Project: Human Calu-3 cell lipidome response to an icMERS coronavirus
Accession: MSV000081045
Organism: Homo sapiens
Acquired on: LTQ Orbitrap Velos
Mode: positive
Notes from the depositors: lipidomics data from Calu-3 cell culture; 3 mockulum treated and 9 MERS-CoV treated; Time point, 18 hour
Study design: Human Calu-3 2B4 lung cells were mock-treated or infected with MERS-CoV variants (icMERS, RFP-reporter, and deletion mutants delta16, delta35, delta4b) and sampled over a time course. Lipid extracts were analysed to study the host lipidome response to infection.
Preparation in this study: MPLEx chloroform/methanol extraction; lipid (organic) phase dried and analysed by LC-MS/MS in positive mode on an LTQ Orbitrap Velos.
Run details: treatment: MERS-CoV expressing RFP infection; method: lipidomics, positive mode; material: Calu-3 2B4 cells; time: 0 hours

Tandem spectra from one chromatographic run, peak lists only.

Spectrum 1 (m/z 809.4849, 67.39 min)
medium, 10–30 % at m/z 339.9712 / 792.2344.
strong, > 30 % at m/z 417.4407 / 435.4352.

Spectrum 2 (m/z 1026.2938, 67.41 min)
medium, 10–30 % at m/z 461.0920 / 684.7579 / 822.1782 / 934.0964 / 965.0453 / 982.8308.
strong, > 30 % at m/z 990.3315 / 996.3859 / 1008.5511 / 1009.3404.

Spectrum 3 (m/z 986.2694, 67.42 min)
strong, > 30 % at m/z 281.0402 / 283.0305 / 357.0656 / 430.1537 / 431.1294 / 432.1320 / 433.1250 / 505.1627 / 506.1829 / 507.1539.

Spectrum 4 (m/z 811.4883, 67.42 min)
weak, ≤ 10 % at m/z 342.0014 / 752.5187.
medium, 10–30 % at m/z 164.0080 / 605.5456 / 751.5205 / 767.5834.
strong, > 30 % at m/z 146.9815 / 184.0726 / 627.5269 / 628.5319.

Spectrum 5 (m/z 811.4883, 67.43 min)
medium, 10–30 % at m/z 794.5805.
strong, > 30 % at m/z 417.4617 / 418.4987 / 419.4868 / 435.4683 / 436.4813 / 437.4758 / 751.6551 / 752.6243 / 793.8212.

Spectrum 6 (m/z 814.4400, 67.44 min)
medium, 10–30 % at m/z 184.0213 / 339.3141 / 364.3348 / 420.3939 / 423.4663 / 629.6529 / 796.0300 / 796.8276.
strong, > 30 % at m/z 392.3264 / 476.4719.

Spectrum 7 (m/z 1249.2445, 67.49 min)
weak, ≤ 10 % at m/z 1041.0836 / 1055.1439 / 1128.4142 / 1143.0408 / 1201.3501 / 1232.4675.
medium, 10–30 % at m/z 1129.1532 / 1233.3044.
strong, > 30 % at m/z 1217.0824.

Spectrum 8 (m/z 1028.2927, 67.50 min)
strong, > 30 % at m/z 134.9951 / 223.1784 / 247.2502 / 367.8253 / 494.7685 / 729.9841 / 797.3954 / 849.2200 / 866.7537 / 1026.4668.

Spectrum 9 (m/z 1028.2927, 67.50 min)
medium, 10–30 % at m/z 730.9659 / 806.1300 / 913.0602 / 941.0360 / 968.5615 / 995.2354 / 997.8842.
strong, > 30 % at m/z 940.0392 / 1010.0709 / 1011.0891.

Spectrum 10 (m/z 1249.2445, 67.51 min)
weak, ≤ 10 % at m/z 1040.1639 / 1054.2037 / 1127.2784 / 1142.2374 / 1161.1539 / 1200.3445.
medium, 10–30 % at m/z 1128.1838 / 1232.2512.
strong, > 30 % at m/z 1216.1530.

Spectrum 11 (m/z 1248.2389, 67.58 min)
weak, ≤ 10 % at m/z 965.0321 / 1126.4771 / 1159.9893.
medium, 10–30 % at m/z 1039.0192 / 1053.0360 / 1141.0599 / 1214.5391 / 1231.1234.
strong, > 30 % at m/z 1127.0931 / 1215.1665.

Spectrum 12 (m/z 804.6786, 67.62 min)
weak, ≤ 10 % at m/z 663.6331 / 786.7426.
medium, 10–30 % at m/z 605.5638.
strong, > 30 % at m/z 183.9427.

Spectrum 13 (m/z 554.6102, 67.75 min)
weak, ≤ 10 % at m/z 298.3375 / 300.3254 / 301.3289 / 536.6033.
strong, > 30 % at m/z 296.3310 / 297.3339 / 535.6005 / 554.6130.

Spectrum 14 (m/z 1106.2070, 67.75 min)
weak, ≤ 10 % at m/z 296.3306 / 297.3337 / 555.6146.
strong, > 30 % at m/z 552.6072 / 553.6099 / 554.6124.

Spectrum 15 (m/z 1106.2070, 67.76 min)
medium, 10–30 % at m/z 554.4649.
strong, > 30 % at m/z 552.9799 / 553.6718.

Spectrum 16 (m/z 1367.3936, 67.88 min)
strong, > 30 % at m/z 341.0657 / 355.1547 / 356.1168 / 371.2040 / 429.1681 / 816.7799 / 1280.0955 / 1349.1646 / 1350.2186 / 1351.3524.

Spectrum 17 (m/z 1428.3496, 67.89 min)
weak, ≤ 10 % at m/z 195.0028 / 275.9733.
medium, 10–30 % at m/z 256.9577.
strong, > 30 % at m/z 274.9680 / 577.5160 / 578.5200.

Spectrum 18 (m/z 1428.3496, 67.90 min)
weak, ≤ 10 % at m/z 340.9618 / 355.1162 / 356.0898 / 430.0375 / 445.1455.
medium, 10–30 % at m/z 853.5176.
strong, > 30 % at m/z 577.5441 / 578.5667 / 851.5414 / 852.5067.

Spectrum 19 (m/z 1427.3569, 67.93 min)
weak, ≤ 10 % at m/z 184.0734 / 549.4841 / 550.4845 / 604.5316.
medium, 10–30 % at m/z 256.9572 / 575.5040 / 576.5067 / 577.5172 / 578.5162.
strong, > 30 % at m/z 274.9681.

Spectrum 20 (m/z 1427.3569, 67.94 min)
weak, ≤ 10 % at m/z 877.5912.
medium, 10–30 % at m/z 355.0458 / 429.0840 / 445.1318 / 849.5255 / 850.7026 / 852.6415 / 1427.3516.
strong, > 30 % at m/z 577.5697 / 851.5637.

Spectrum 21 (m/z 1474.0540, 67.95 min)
medium, 10–30 % at m/z 198.9730 / 274.9679 / 575.5029 / 576.5020 / 604.5369 / 871.4452 / 872.4468 / 900.4780.
strong, > 30 % at m/z 278.9394 / 296.9496.

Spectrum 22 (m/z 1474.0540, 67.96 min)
strong, > 30 % at m/z 853.4796 / 854.5889 / 871.5826 / 872.6215 / 874.5626 / 881.5620 / 882.5714 / 898.7126 / 899.5194 / 900.5424.

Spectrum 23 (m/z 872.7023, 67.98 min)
weak, ≤ 10 % at m/z 687.7454 / 812.9708 / 813.8038 / 853.9845 / 855.8004.
medium, 10–30 % at m/z 854.9069.
strong, > 30 % at m/z 184.0115.

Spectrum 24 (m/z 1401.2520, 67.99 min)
medium, 10–30 % at m/z 849.0437 / 849.9895 / 852.6467 / 1190.2496 / 1293.3973 / 1312.7715 / 1352.0519.
strong, > 30 % at m/z 1278.0736 / 1294.2007 / 1366.1548.

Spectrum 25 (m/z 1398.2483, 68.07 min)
medium, 10–30 % at m/z 823.5938 / 824.6221 / 846.9386 / 851.6002 / 1188.2277 / 1291.5662.
strong, > 30 % at m/z 1276.0425 / 1292.2113 / 1310.9316 / 1364.1283.

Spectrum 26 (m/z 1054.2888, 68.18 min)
strong, > 30 % at m/z 147.0651 / 149.0443 / 221.0836 / 225.0421 / 281.0500 / 282.0504 / 299.0604 / 341.0165 / 355.0683 / 356.0690.

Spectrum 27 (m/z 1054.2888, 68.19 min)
medium, 10–30 % at m/z 147.0651.
strong, > 30 % at m/z 149.0444 / 221.0837 / 225.0421 / 281.0500 / 299.0604 / 341.0166 / 355.0685 / 359.0273 / 415.0352.

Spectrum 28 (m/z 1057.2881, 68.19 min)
strong, > 30 % at m/z 149.0444 / 221.0837 / 225.0421 / 281.0500 / 282.0506 / 299.0603 / 341.0165 / 355.0685 / 356.0692 / 357.0664.

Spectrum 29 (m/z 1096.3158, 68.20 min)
strong, > 30 % at m/z 387.3939 / 532.4951 / 552.6375 / 634.6055 / 967.6771 / 974.9608 / 1021.3127 / 1052.1519 / 1078.8737 / 1080.0425.

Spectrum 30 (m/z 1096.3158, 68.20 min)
medium, 10–30 % at m/z 807.8707 / 1034.1907 / 1065.6460.
strong, > 30 % at m/z 486.5394 / 878.8999 / 1036.2783 / 1047.4587 / 1076.6461 / 1078.0907 / 1079.0389.
